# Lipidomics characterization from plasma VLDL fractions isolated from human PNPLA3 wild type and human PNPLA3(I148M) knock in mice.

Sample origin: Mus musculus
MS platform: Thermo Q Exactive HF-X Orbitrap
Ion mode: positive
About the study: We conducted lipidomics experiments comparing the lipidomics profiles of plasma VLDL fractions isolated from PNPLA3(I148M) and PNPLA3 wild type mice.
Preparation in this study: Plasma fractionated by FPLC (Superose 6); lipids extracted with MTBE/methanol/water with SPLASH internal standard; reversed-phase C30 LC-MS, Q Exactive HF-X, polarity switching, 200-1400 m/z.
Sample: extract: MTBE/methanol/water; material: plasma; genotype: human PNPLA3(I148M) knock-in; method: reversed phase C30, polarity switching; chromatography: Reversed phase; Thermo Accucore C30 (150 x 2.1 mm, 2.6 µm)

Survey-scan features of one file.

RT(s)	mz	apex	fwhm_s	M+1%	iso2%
1265	279.1063	2.7e5	17	-	-
1265	283.2243	2.4e5	14	-	-
1265	659.6034	2.0e5	11	-	-
1265	243.1565	1.9e5	16	-	-
1265	313.9963	1.8e5	4	-	-
1265	294.9387	1.8e5	6	-	-
1265	453.3252	1.6e5	13	-	-
1265	686.4398	1.5e5	4	-	-
1266	215.1254	4.0e5	16	-	-
1266	406.3292	3.4e5	17	-	-
1266	339.1389	2.9e5	11	-	-
1266	283.0801	2.1e5	13	-	-
1266	420.3316	1.7e5	9	-	-
1266	675.6572	1.6e5	14	-	-
1267	919.7165	4.6e5	3	46	-
1267	224.6915	3.6e5	4	-	-
1267	202.1380	2.8e5	60	-	-
1267	248.1352	2.8e5	35	-	-
1267	224.6984	2.5e5	3	-	-
1267	224.9425	1.9e5	3	-	-
1267	551.2405	1.9e5	11	-	-
1267	204.1595	1.8e5	8	-	-
1267	243.1814	1.6e5	7	-	-
1267	323.1824	1.6e5	9	-	-
1268	215.0790	4.9e5	16	-	-
1268	474.3905	4.9e5	97	-	-
1268	498.4003	4.6e5	191	-	-
1268	746.6596	4.0e5	16	-	-
1268	421.3647	2.6e5	5	-	-
1268	235.1300	2.0e5	11	-	-
1268	309.1303	2.0e5	15	-	-
1269	1021.8527	3.3e5	11	-	-
1269	359.1673	4.9e5	249	-	-
1270	931.8669	4.8e5	5	-	-
1270	350.2980	4.3e5	16	-	-
1270	269.1971	3.8e5	54	-	-
1270	542.4265	3.1e5	8	-	-
1270	455.3775	2.9e5	88	-	-
1271	483.4088	4.8e5	721	-	-
1271	963.9074	4.6e5	18	-	-
1271	858.8307	4.2e5	3	-	-
1271	665.5990	3.1e5	9	-	-
1272	254.0941	4.1e5	153	-	-
1272	251.1866	4.0e5	119	-	-
1273	224.1756	4.8e5	15	-	-
1273	549.4869	4.1e5	6	-	-
1273	852.7801	3.2e5	5	-	-
1273	315.1775	3.2e5	21	-	-
1273	301.4859	3.1e5	4	-	-
1274	521.5046	4.6e5	14	-	-
1274	686.6577	4.3e5	15	-	-
1274	364.3420	4.2e5	57	-	-
1274	719.6494	3.9e5	9	-	-
1274	317.1567	3.9e5	22	-	-
1275	354.3363	4.7e5	16	-	-
1275	617.6343	4.4e5	10	-	-
1275	229.1992	4.4e5	122	-	-
1275	344.2279	3.4e5	239	-	-
1275	241.1292	3.2e5	11	-	-
1276	944.8428	4.3e5	10	-	-
1276	679.6359	3.4e5	14	-	-
1276	279.0931	4.3e5	11	-	-
1276	415.2112	4.1e5	30	-	-
1276	236.4512	3.6e5	4	-	-
1276	420.3312	3.5e5	7	-	-
1277	393.3203	4.9e5	297	-	-
1277	213.0982	3.7e5	73	-	-
1277	241.2019	3.0e5	5	-	-
1278	993.7829	4.8e5	3	-	-
1278	211.1805	2.3e5	19	-	-
1279	212.4390	4.9e5	11	-	-
1279	995.7952	3.9e5	5	-	-
1280	551.5036	3.3e5	6	-	-
1280	681.4845	2.9e5	26	-	-
1280	455.3775	2.9e5	242	-	-
1280	647.6272	2.4e5	19	-	-
1280	430.3641	2.2e5	9	-	-
1280	765.7191	1.9e5	17	-	-
1281	289.1621	2.7e5	16	-	-
1281	645.6658	2.3e5	17	-	-
1282	873.7754	4.9e5	4	-	-
1282	369.2977	2.2e5	15	-	-
1282	571.4610	2.0e5	18	-	-
1283	658.5105	3.4e5	19	-	-
1283	214.2165	2.4e5	73	-	-
1283	311.1825	1.7e5	6	-	-
1283	381.3404	1.4e5	8	-	-
1284	257.1607	2.2e5	17	-	-
1284	717.6151	2.0e5	18	-	-
1285	369.3512	3.4e5	6	-	-
1286	934.8284	3.4e5	4	-	-
1286	685.4363	3.3e5	15	-	-
1286	337.2345	1.6e5	12	-	-
1287	1021.8578	4.0e5	5	70	50
1287	283.0803	2.5e5	17	-	-
1287	540.4478	2.5e5	238	-	-
1287	457.2774	1.8e5	14	-	-
1288	841.7260	4.6e5	5	66	-
1288	680.5789	3.8e5	16	-	-
1288	1002.8502	3.5e5	4	84	-
